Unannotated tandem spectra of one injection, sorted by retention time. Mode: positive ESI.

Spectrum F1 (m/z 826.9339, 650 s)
S, over 30% at m/z 120.0808,129.1021,155.0812,186.1234,217.1330,237.1227,243.1450,245.1280,268.1647,334.1751,338.2178,356.2283.
M, 5 to 30% at m/z 169.1330,172.1074,197.1281,197.1645,212.1028,218.1363,240.1701,281.1961,297.1913,311.2068,357.2312,367.2333,424.2968,451.3005,469.3115,482.2600.

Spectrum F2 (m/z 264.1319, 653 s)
S, over 30% at m/z 264.1312.
M, 5 to 30% at m/z 69.0704,70.0658,91.0546,93.0703,97.0650,100.0758,105.0700,107.0857,109.0651,111.0443,113.0598,119.0857,120.0808,121.0649,121.1013,123.0802,135.0803,149.0961,159.1165,161.0954,162.0913,163.1115,204.1016,205.0841,219.1747,225.0419,246.1124.

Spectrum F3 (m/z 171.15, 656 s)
S, over 30% at m/z 130.1226.
M, 5 to 30% at m/z 89.0713,149.0626,171.1488.
W, up to 5% at m/z 95.0859.

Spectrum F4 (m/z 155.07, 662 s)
S, over 30% at m/z 109.0650.
M, 5 to 30% at m/z 67.0548,69.0705,81.0703,83.0860,93.0702,95.0495,95.0858,97.0651,109.1014,110.0679,111.0806,113.9638,131.9740,137.0596,137.0960,155.0699.
W, up to 5% at m/z 55.0550,85.0652,86.0969,90.9482,107.0858,129.0912,139.0750.

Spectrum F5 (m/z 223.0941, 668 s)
S, over 30% at m/z 95.0858,105.0700,111.0442,119.0855,123.0804,137.0958,137.9710,149.0231,154.0858,155.9746,160.9865,165.0905,177.9559,207.1848,223.0937.
M, 5 to 30% at m/z 93.0702,101.9501,107.0857,113.0598,119.9605,121.0648,121.1011,131.9742,155.1176,159.1166,159.9686,163.1112,200.9717.

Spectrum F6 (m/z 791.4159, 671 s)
S, over 30% at m/z 129.1022,263.1383,356.2284.
M, 5 to 30% at m/z 120.0808,127.0864,155.0812,172.1073,186.1234,187.1440,197.1645,212.1026,240.1699,243.1449,264.1418,268.1647,281.1962,297.1913,311.2072,338.2179,339.2427,357.2313,367.2335,376.2247,396.2574,424.2966,451.3014,469.3116,482.2600.

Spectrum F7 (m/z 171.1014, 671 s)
S, over 30% at m/z 55.0550,83.0859,89.0713,97.1014,107.0857,111.0805,125.0960.
M, 5 to 30% at m/z 67.0548,69.0341,69.0705,72.0450,79.0547,81.0703,83.0496,93.0702,95.0859,109.0649,109.1014,111.0446,112.0837,123.0803,126.0991,130.1227,148.9766,153.0906,171.0997.
W, up to 5% at m/z 55.0186,153.0003.

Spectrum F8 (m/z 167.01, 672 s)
S, over 30% at m/z 124.0869.
M, 5 to 30% at m/z 84.9601,125.0709,125.0903.
W, up to 5% at m/z 107.0857,121.1012,123.0803,148.0864.

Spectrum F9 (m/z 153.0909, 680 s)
S, over 30% at m/z 111.0805.
M, 5 to 30% at m/z 59.0498,67.0548,81.0704,88.0046,89.0023,93.0702,95.0858,97.0098,107.0857,109.0650,109.1013,112.0836,125.0960,153.0907.
W, up to 5% at m/z 79.0547,83.0497,91.0544,95.0494,97.0285,97.0650,98.0075,113.9638,131.9742,135.0804,135.1166.

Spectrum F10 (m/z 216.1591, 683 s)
S, over 30% at m/z 135.1167,152.1431,198.1485.
M, 5 to 30% at m/z 69.0714,81.0713,93.0703,95.0860,97.0652,100.0759,107.0857,109.1014,111.0806,111.1170,121.1013,136.1200,137.0960,139.0752,153.1271,163.1115,170.1536,177.0540,199.0481,199.1325,199.1516,214.0607.
W, up to 5% at m/z 67.0558,114.0915,186.0661.

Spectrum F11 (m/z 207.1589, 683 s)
S, over 30% at m/z 89.0601.
M, 5 to 30% at m/z 55.0550,57.0706,83.0859,84.9601,101.0963,133.0857.
W, up to 5% at m/z 90.0633,102.9704,107.0704,143.9965,165.1131.

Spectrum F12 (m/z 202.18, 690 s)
S, over 30% at m/z 57.0706,69.0705,81.0703,83.0859,85.0652,93.0702,95.0859,97.0650,105.0700,107.0857,109.1013,121.1011,125.0960,139.9818,149.1322,167.1426.
M, 5 to 30% at m/z 55.0549,67.0548,71.0498,97.1014,99.0807,100.0758,111.0805,114.0551,123.1168,137.0958,146.9611,167.1063.

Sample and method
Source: Nostoc punctiforme
MS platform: Q Exactive
Preparation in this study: Colonies and surrounding agar extracted; analysed by UPLC-MS on a Q Exactive.
Genotype: wild type
Extract: colony and surrounding agar
Medium: BG110 agar (no nitrogen)
Strain: ATCC 29133 (PCC 73102)
Project: Nostoc punctiforme ATCC 29133
